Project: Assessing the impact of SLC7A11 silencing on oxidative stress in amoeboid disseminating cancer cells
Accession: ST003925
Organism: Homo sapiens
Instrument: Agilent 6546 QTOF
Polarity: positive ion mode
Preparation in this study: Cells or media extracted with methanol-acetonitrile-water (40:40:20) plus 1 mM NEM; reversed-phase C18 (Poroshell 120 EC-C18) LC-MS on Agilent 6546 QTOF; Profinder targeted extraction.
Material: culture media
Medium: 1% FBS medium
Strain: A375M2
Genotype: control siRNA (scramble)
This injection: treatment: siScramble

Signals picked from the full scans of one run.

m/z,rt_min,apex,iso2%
560.184,9.61,4.0e5,-
562.221,9.61,2.6e5,-
373.107,9.61,2.2e5,6
158.025,9.61,1.6e5,6
290.071,9.61,1.6e5,7
455.155,9.61,1.5e5,7
267.077,9.61,1.3e5,6
562.313,9.61,1.2e5,-
209.090,9.61,8.9e4,-
255.095,9.61,8.6e4,-
419.112,9.61,5.7e4,8
558.181,9.61,5.0e4,-
1143.345,9.63,6.0e5,25
563.233,9.63,5.6e4,-
1159.310,9.64,6.6e4,26
583.168,9.66,5.9e6,7
582.166,9.66,1.4e5,-
584.218,9.66,6.4e4,-
599.138,9.68,2.7e5,15
594.361,9.69,1.1e5,-
281.093,9.69,6.9e4,-
100.020,9.69,6.3e4,-
775.094,9.69,6.2e4,14
146.025,9.69,6.1e4,-
432.144,9.71,2.5e5,8
501.160,9.71,1.6e5,9
303.074,9.71,1.2e5,-
246.168,9.71,1.2e5,-
413.247,9.71,1.0e5,-
724.218,9.71,9.3e4,15
523.142,9.71,7.8e4,9
481.257,9.71,7.7e4,-
297.085,9.71,6.8e4,-
225.097,9.71,5.4e4,-
251.100,9.73,1.5e5,-
326.114,9.73,8.4e4,-
543.175,9.74,1.9e5,10
299.064,9.74,7.2e4,-
436.138,9.76,7.1e4,-
335.103,9.76,6.7e4,7
664.193,9.84,2.4e5,14
385.241,9.84,1.3e5,-
118.919,9.86,5.6e4,-
525.283,9.89,1.0e5,5
281.093,9.91,5.4e4,-
146.026,9.91,5.1e4,-
561.186,9.93,3.6e6,8
583.167,9.93,4.9e5,-
432.144,9.93,2.7e5,5
326.114,9.93,9.7e4,7
560.184,9.93,9.5e4,-
251.100,9.93,8.8e4,-
599.133,9.93,6.7e4,-
253.115,9.93,5.0e4,-
481.207,9.98,3.2e5,8
385.241,9.98,1.1e5,-
503.189,9.98,5.3e4,10
181.095,9.99,2.2e6,1
229.098,9.99,1.2e6,5
297.085,9.99,1.0e6,5
275.103,9.99,2.0e5,6
319.067,9.99,1.4e5,14
133.030,9.99,8.6e4,6
114.036,10.01,5.0e4,-
824.216,10.03,3.4e5,20
160.041,10.03,1.4e5,-
335.103,10.03,1.2e5,5
490.120,10.03,1.1e5,11
665.181,10.03,6.6e4,16
569.309,10.04,9.8e4,7
846.197,10.04,8.4e4,19
112.111,10.08,8.8e4,-
475.321,10.08,6.9e4,-
113.070,10.08,6.9e4,-
211.142,10.09,1.6e7,1
143.080,10.09,1.5e6,1
257.147,10.09,1.2e6,2
126.054,10.09,6.5e5,1
301.111,10.09,5.4e5,2
155.080,10.09,4.8e5,-
279.129,10.09,2.6e5,-
101.070,10.09,2.0e5,-
115.085,10.09,1.6e5,-
551.234,10.09,1.4e5,7
229.152,10.09,1.2e5,-
471.056,10.09,1.1e5,4
183.147,10.09,8.4e4,-
295.094,10.09,6.8e4,-
579.232,10.09,5.8e4,-
169.132,10.09,5.6e4,-
158.116,10.09,5.3e4,-
535.257,10.09,5.2e4,25
807.373,10.09,5.0e4,12
318.139,10.11,9.1e4,-
764.191,10.18,5.3e5,21
160.041,10.18,2.4e5,4
335.103,10.18,2.1e5,6
430.095,10.18,1.8e5,12
786.172,10.18,1.3e5,22
605.156,10.18,9.0e4,16
301.053,10.18,7.9e4,-
114.036,10.18,7.7e4,6
613.335,10.19,1.0e5,7
390.156,10.19,9.3e4,-
158.116,10.23,6.0e4,-
211.142,10.24,1.5e7,1
169.096,10.24,2.2e6,1
155.080,10.24,1.3e6,1
257.147,10.24,1.2e6,2
126.054,10.24,1.2e6,1
301.111,10.24,3.2e5,2
279.129,10.24,2.4e5,3
113.070,10.24,1.5e5,-
127.085,10.24,1.4e5,-
229.152,10.24,1.2e5,-
471.056,10.24,1.0e5,4
551.233,10.24,8.2e4,-
112.111,10.24,7.9e4,-
295.094,10.24,6.7e4,-
183.147,10.24,5.2e4,-
368.118,10.29,9.1e4,-
481.207,10.31,7.9e4,8
657.360,10.33,1.4e5,8
214.916,10.33,1.3e5,-
346.136,10.33,7.8e4,-
130.064,10.33,6.0e4,-
118.919,10.33,6.0e4,-
475.321,10.34,3.0e5,5
196.906,10.34,9.3e4,-
588.404,10.39,8.2e4,8
701.386,10.44,8.4e4,10
362.188,10.44,6.6e4,-
120.054,10.48,7.5e4,-
175.032,10.51,5.9e4,-
337.139,10.63,3.9e5,6
269.116,10.63,8.8e4,-
325.080,10.63,7.4e4,-
248.140,10.63,6.5e4,-
816.228,10.63,6.4e4,-
816.428,10.63,5.6e4,-
1020.034,10.63,5.2e4,-
816.028,10.63,5.1e4,-
239.074,10.63,5.1e4,-
372.119,10.66,1.3e6,6
230.046,10.66,1.6e5,-
348.113,10.66,6.1e4,-
416.082,10.66,5.9e4,8
301.111,10.69,1.5e5,-
211.142,10.71,1.3e7,1
279.129,10.71,1.1e6,2
155.080,10.71,1.0e6,1
257.147,10.71,8.4e5,2
471.056,10.71,5.4e4,-
229.152,10.71,5.3e4,-
169.096,10.73,1.8e6,1
126.054,10.73,9.9e5,1
355.060,10.73,9.8e5,6
113.070,10.73,1.2e5,-
127.085,10.73,1.1e5,-
273.088,10.73,6.2e4,-
318.139,10.74,5.2e4,-
394.101,10.81,1.8e6,6
326.114,10.81,5.0e5,-
363.099,10.81,5.0e4,-
686.231,10.83,1.5e5,10
515.164,10.83,5.8e4,-
211.142,10.91,5.2e6,1
143.080,10.91,4.3e5,-
257.147,10.91,1.4e5,-
155.080,10.91,1.4e5,-
101.070,10.93,5.6e4,-
372.118,10.96,2.5e5,6
326.113,10.96,1.5e5,6
230.045,10.96,5.4e4,-
394.100,10.98,2.5e5,-
515.164,10.99,7.3e4,10
686.230,11.03,1.1e5,11
454.124,11.04,1.4e5,7
432.142,11.11,2.3e5,8
191.082,11.24,5.7e4,-
309.123,11.26,4.3e6,5
331.105,11.26,1.8e6,5
174.056,11.26,1.0e6,5
128.051,11.26,6.4e5,5
160.041,11.26,5.0e5,6
335.102,11.26,4.2e5,6
253.128,11.26,4.1e5,2
177.100,11.26,3.5e5,-
639.220,11.26,2.9e5,15
263.118,11.26,2.9e5,5
683.209,11.26,1.5e5,17
136.074,11.26,1.4e5,-
217.061,11.26,1.3e5,6
100.038,11.26,1.0e5,19
727.198,11.26,8.7e4,18
347.078,11.26,7.3e4,14
164.051,11.26,6.0e4,-
275.135,11.26,5.9e4,-
113.028,11.26,5.8e4,-
617.238,11.26,5.4e4,14
